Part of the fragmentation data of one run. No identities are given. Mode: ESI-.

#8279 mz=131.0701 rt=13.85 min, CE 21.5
- ABUNDANT (above 50% of base peak): 87.044 / 131.070
- LESS ABUNDANT (10-50%): 85.064 / 113.925 / 99.924 / 113.023 / 59.012
- LOW ABUNDANCE (below 10%): 68.957 / 80.996 / 50.899

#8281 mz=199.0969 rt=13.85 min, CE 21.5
- ABUNDANT (above 50% of base peak): 199.097 / 155.107
- LESS ABUNDANT (10-50%): 156.894 / 71.085 / 71.088 / 96.925 / 137.096 / 71.092 / 110.943 / 57.033 / 68.997

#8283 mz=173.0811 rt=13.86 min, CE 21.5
- ABUNDANT (above 50% of base peak): 173.081 / 111.080
- LOW ABUNDANCE (below 10%): 59.012 / 116.927 / 129.091 / 99.924 / 115.919 / 112.083 / 129.054 / 149.997 / 102.914

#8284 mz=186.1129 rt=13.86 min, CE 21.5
- ABUNDANT (above 50% of base peak): 186.113 / 125.096
- LOW ABUNDANCE (below 10%): 158.892 / 142.897 / 169.085 / 142.094 / 87.118

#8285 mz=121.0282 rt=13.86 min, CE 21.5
- ABUNDANT (above 50% of base peak): 121.028
- LESS ABUNDANT (10-50%): 70.939
- LOW ABUNDANCE (below 10%): 94.028 / 101.079

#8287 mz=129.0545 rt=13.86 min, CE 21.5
- ABUNDANT (above 50% of base peak): 85.028 / 84.983
- LESS ABUNDANT (10-50%): 101.023 / 129.054 / 103.016 / 86.060

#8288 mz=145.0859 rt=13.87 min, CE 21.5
- ABUNDANT (above 50% of base peak): 115.919
- LESS ABUNDANT (10-50%): 100.932 / 83.049 / 101.059 / 145.086 / 99.080 / 116.919
- LOW ABUNDANCE (below 10%): 99.924 / 116.927 / 101.932

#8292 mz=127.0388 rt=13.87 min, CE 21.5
- ABUNDANT (above 50% of base peak): 83.049
- LESS ABUNDANT (10-50%): 127.039 / 73.979 / 61.991

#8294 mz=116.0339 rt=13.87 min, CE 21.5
- ABUNDANT (above 50% of base peak): 99.924
- LESS ABUNDANT (10-50%): 73.028
- LOW ABUNDANCE (below 10%): 98.024 / 100.925 / 116.034

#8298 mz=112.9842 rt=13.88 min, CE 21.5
- ABUNDANT (above 50% of base peak): 68.994
- LESS ABUNDANT (10-50%): 112.984
- LOW ABUNDANCE (below 10%): 59.049

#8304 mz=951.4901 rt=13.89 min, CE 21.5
- ABUNDANT (above 50% of base peak): 149.936 / 193.926
- LESS ABUNDANT (10-50%): 146.922 / 147.920 / 192.929 / 91.930 / 90.932
- LOW ABUNDANCE (below 10%): 71.085 / 71.089 / 148.938 / 102.932 / 874.579 / 329.790 / 580.061 / 71.048 / 736.378 / 278.785 / 102.983

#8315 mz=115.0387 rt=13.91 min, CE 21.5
- ABUNDANT (above 50% of base peak): 99.924 / 68.994
- LOW ABUNDANCE (below 10%): 80.034 / 71.013

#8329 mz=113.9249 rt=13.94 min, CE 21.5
- ABUNDANT (above 50% of base peak): 68.994 / 69.998 / 113.925
- LESS ABUNDANT (10-50%): 71.087
- LOW ABUNDANCE (below 10%): 71.084 / 97.929

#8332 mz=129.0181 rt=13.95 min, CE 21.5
- ABUNDANT (above 50% of base peak): 129.018 / 85.028 / 71.083 / 71.087
- LESS ABUNDANT (10-50%): 84.984 / 101.023 / 53.911

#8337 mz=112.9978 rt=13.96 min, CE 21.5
- ABUNDANT (above 50% of base peak): 68.994
- LOW ABUNDANCE (below 10%): 59.049

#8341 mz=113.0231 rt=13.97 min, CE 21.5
- ABUNDANT (above 50% of base peak): 68.994
- LOW ABUNDANCE (below 10%): 59.049

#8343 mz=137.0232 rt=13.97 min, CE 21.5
- ABUNDANT (above 50% of base peak): 93.033 / 137.023

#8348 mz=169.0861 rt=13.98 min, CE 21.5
- ABUNDANT (above 50% of base peak): 125.096
- LESS ABUNDANT (10-50%): 169.086
- LOW ABUNDANCE (below 10%): 125.059 / 71.049 / 97.064 / 123.080 / 55.017 / 149.899 / 150.171 / 77.917

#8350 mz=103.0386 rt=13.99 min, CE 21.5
- ABUNDANT (above 50% of base peak): 57.033 / 103.039
- LESS ABUNDANT (10-50%): 59.049

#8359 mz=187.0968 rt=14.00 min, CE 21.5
- ABUNDANT (above 50% of base peak): 187.097 / 125.096
- LOW ABUNDANCE (below 10%): 159.893 / 158.892 / 143.898 / 126.099 / 169.086 / 143.106 / 142.897 / 104.867

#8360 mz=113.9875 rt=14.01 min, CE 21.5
- ABUNDANT (above 50% of base peak): 68.994 / 69.998
- LESS ABUNDANT (10-50%): 113.988
- LOW ABUNDANCE (below 10%): 97.930 / 112.120

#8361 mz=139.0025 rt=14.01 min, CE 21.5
- ABUNDANT (above 50% of base peak): 139.002 / 111.007 / 71.086
- LESS ABUNDANT (10-50%): 71.082 / 71.089 / 78.958 / 71.081 / 50.926

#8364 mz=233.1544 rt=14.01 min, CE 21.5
- ABUNDANT (above 50% of base peak): 233.154
- LOW ABUNDANCE (below 10%): 159.065 / 83.049 / 97.064 / 207.845 / 211.193

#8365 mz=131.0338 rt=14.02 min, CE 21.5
- ABUNDANT (above 50% of base peak): 87.044
- LESS ABUNDANT (10-50%): 131.034 / 113.925 / 85.064 / 91.874 / 63.000
- LOW ABUNDANCE (below 10%): 92.040

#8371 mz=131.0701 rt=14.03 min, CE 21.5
- ABUNDANT (above 50% of base peak): 70.059 / 87.044 / 131.070
- LESS ABUNDANT (10-50%): 113.925 / 85.064 / 113.023 / 69.033

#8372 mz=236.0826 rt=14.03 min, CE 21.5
- ABUNDANT (above 50% of base peak): 178.040 / 176.025
- LESS ABUNDANT (10-50%): 219.237 / 174.009 / 103.919 / 91.930 / 236.084 / 133.838 / 145.114 / 90.090 / 77.043

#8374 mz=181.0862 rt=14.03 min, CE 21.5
- ABUNDANT (above 50% of base peak): 181.086 / 136.982
- LESS ABUNDANT (10-50%): 139.076 / 137.059 / 137.096

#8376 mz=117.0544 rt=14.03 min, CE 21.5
- ABUNDANT (above 50% of base peak): 99.924
- LESS ABUNDANT (10-50%): 73.028 / 100.924 / 71.084 / 117.054 / 71.088
- LOW ABUNDANCE (below 10%): 71.049 / 99.007

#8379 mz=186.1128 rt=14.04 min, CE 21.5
- ABUNDANT (above 50% of base peak): 186.113 / 125.096
- LOW ABUNDANCE (below 10%): 158.892 / 169.086 / 142.094

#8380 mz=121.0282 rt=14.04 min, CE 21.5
- ABUNDANT (above 50% of base peak): 121.028
- LESS ABUNDANT (10-50%): 70.939
- LOW ABUNDANCE (below 10%): 94.028 / 69.331 / 65.276

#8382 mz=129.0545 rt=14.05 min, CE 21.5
- ABUNDANT (above 50% of base peak): 85.028 / 129.054
- LESS ABUNDANT (10-50%): 101.023 / 73.958

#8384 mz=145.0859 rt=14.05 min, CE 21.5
- ABUNDANT (above 50% of base peak): 115.919
- LESS ABUNDANT (10-50%): 100.932 / 83.049 / 101.059 / 145.086 / 116.920
- LOW ABUNDANCE (below 10%): 99.080 / 99.924 / 116.927 / 127.039

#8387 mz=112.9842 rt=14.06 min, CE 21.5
- ABUNDANT (above 50% of base peak): 68.994
- LOW ABUNDANCE (below 10%): 112.984 / 59.049

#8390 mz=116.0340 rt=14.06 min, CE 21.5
- ABUNDANT (above 50% of base peak): 99.924
- LESS ABUNDANT (10-50%): 73.028
- LOW ABUNDANCE (below 10%): 98.023 / 116.034 / 97.930 / 72.044

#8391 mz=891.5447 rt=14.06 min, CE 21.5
- ABUNDANT (above 50% of base peak): 112.984
- LESS ABUNDANT (10-50%): 68.994
- LOW ABUNDANCE (below 10%): 499.945 / 360.342 / 207.820 / 123.988 / 278.141 / 167.988

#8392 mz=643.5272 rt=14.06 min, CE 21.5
- ABUNDANT (above 50% of base peak): 112.984
- LESS ABUNDANT (10-50%): 68.994
- LOW ABUNDANCE (below 10%): 259.244 / 392.095 / 259.272 / 307.150 / 196.141 / 130.087 / 109.970 / 63.034

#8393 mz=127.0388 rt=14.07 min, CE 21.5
- ABUNDANT (above 50% of base peak): 83.049
- LESS ABUNDANT (10-50%): 127.039 / 102.975

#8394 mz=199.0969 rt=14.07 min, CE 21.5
- ABUNDANT (above 50% of base peak): 199.097 / 155.107
- LESS ABUNDANT (10-50%): 156.894 / 96.925 / 106.858

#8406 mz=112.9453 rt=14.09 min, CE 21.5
- ABUNDANT (above 50% of base peak): 68.994
- LOW ABUNDANCE (below 10%): 59.049

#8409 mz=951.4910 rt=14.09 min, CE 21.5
- ABUNDANT (above 50% of base peak): 149.936 / 193.926
- LESS ABUNDANT (10-50%): 146.922 / 147.920 / 192.928 / 71.086 / 91.930
- LOW ABUNDANCE (below 10%): 71.089 / 71.080 / 90.932 / 165.040 / 147.046

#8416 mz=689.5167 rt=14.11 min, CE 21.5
- ABUNDANT (above 50% of base peak): 158.974
- LESS ABUNDANT (10-50%): 115.919 / 253.217 / 254.221 / 100.932 / 255.233
- LOW ABUNDANCE (below 10%): 256.236 / 70.974 / 453.280 / 452.280

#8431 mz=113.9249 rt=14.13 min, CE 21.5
- ABUNDANT (above 50% of base peak): 68.994 / 69.998 / 113.925
- LOW ABUNDANCE (below 10%): 97.930

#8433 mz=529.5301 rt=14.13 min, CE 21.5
- ABUNDANT (above 50% of base peak): 529.533
- LESS ABUNDANT (10-50%): 266.249
- LOW ABUNDANCE (below 10%): 499.522 / 270.282 / 240.233 / 241.217 / 244.266 / 282.245 / 497.507 / 223.207 / 481.509 / 305.320 / 511.519 / 273.292

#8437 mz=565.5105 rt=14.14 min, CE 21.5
- ABUNDANT (above 50% of base peak): 127.839 / 72.018 / 305.001 / 381.930 / 58.002 / 126.950 / 110.051

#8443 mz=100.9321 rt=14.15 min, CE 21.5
- ABUNDANT (above 50% of base peak): 100.932
- LOW ABUNDANCE (below 10%): 57.033 / 57.041

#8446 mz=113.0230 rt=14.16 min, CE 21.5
- ABUNDANT (above 50% of base peak): 68.994
- LOW ABUNDANCE (below 10%): 59.049

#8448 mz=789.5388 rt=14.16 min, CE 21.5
- ABUNDANT (above 50% of base peak): 789.540 / 280.236
- LESS ABUNDANT (10-50%): 281.240 / 279.233 / 255.233 / 257.239 / 282.243 / 730.537 / 256.236
- LOW ABUNDANCE (below 10%): 495.267 / 253.868 / 560.937 / 273.111

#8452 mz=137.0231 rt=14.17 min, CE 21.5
- ABUNDANT (above 50% of base peak): 68.880
- LESS ABUNDANT (10-50%): 93.033 / 137.023
- LOW ABUNDANCE (below 10%): 52.982

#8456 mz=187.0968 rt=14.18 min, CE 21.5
- ABUNDANT (above 50% of base peak): 187.097
- LESS ABUNDANT (10-50%): 125.096
- LOW ABUNDANCE (below 10%): 159.893 / 158.892 / 143.898 / 126.099 / 169.085 / 143.070 / 59.012 / 142.897 / 116.927 / 125.060

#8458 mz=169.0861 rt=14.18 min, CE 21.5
- ABUNDANT (above 50% of base peak): 125.096
- LESS ABUNDANT (10-50%): 169.086
- LOW ABUNDANCE (below 10%): 125.059 / 97.065 / 71.049 / 126.099 / 123.080 / 76.060 / 118.951

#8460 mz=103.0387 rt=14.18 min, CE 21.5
- ABUNDANT (above 50% of base peak): 57.033
- LESS ABUNDANT (10-50%): 103.038 / 100.925 / 59.049
- LOW ABUNDANCE (below 10%): 99.924

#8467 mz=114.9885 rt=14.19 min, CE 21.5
- ABUNDANT (above 50% of base peak): 99.924
- LESS ABUNDANT (10-50%): 68.994 / 97.930
- LOW ABUNDANCE (below 10%): 114.989 / 71.012 / 86.912 / 75.873 / 71.049 / 100.005

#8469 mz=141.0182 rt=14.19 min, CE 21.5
- ABUNDANT (above 50% of base peak): 70.349
- LESS ABUNDANT (10-50%): 141.019 / 93.818 / 81.471 / 72.114

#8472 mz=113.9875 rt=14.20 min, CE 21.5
- ABUNDANT (above 50% of base peak): 68.994 / 69.998
- LESS ABUNDANT (10-50%): 70.082 / 113.988
- LOW ABUNDANCE (below 10%): 97.930 / 76.025

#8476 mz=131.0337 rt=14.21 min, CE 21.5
- ABUNDANT (above 50% of base peak): 87.044 / 113.925
- LESS ABUNDANT (10-50%): 85.064 / 70.973 / 131.034
- LOW ABUNDANCE (below 10%): 85.027 / 99.925

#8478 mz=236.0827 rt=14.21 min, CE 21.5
- ABUNDANT (above 50% of base peak): 178.040 / 176.024
- LESS ABUNDANT (10-50%): 174.008 / 103.919 / 91.930 / 236.083

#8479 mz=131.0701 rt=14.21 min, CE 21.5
- ABUNDANT (above 50% of base peak): 87.044 / 131.070
- LESS ABUNDANT (10-50%): 113.925 / 71.081 / 85.064 / 99.924
- LOW ABUNDANCE (below 10%): 113.023 / 69.033 / 72.070 / 125.043 / 100.870 / 88.047 / 99.991 / 82.068

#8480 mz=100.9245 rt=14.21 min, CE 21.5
- ABUNDANT (above 50% of base peak): 100.925
- LOW ABUNDANCE (below 10%): 57.033 / 54.083

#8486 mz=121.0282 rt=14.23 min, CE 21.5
- ABUNDANT (above 50% of base peak): 121.028
- LOW ABUNDANCE (below 10%): 94.028 / 56.012 / 98.919

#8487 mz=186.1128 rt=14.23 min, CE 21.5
- ABUNDANT (above 50% of base peak): 186.113 / 125.096
- LOW ABUNDANCE (below 10%): 158.892 / 142.897 / 142.094 / 169.086 / 91.039 / 142.122 / 160.905

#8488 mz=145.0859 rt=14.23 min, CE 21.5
- ABUNDANT (above 50% of base peak): 115.919
- LESS ABUNDANT (10-50%): 100.932 / 145.086 / 101.059 / 83.049 / 116.920 / 99.080
- LOW ABUNDANCE (below 10%): 99.924 / 116.927 / 101.932 / 81.929

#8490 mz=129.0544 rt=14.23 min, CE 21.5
- ABUNDANT (above 50% of base peak): 85.028 / 101.023
- LESS ABUNDANT (10-50%): 129.054 / 99.924 / 78.896

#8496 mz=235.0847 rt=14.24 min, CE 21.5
- ABUNDANT (above 50% of base peak): 145.016 / 90.932 / 146.959 / 128.984
- LESS ABUNDANT (10-50%): 178.040 / 106.926 / 176.024 / 102.932 / 103.919

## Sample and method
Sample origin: Solanum lycopersicum
Mass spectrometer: Thermo Q Exactive Plus Orbitrap
Study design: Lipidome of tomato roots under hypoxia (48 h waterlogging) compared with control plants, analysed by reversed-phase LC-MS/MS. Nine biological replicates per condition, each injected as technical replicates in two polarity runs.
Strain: Moneymaker
Material: roots
Extract: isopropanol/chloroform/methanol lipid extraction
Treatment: control (no waterlogging)
Method: C30 reversed phase, negative mode
Data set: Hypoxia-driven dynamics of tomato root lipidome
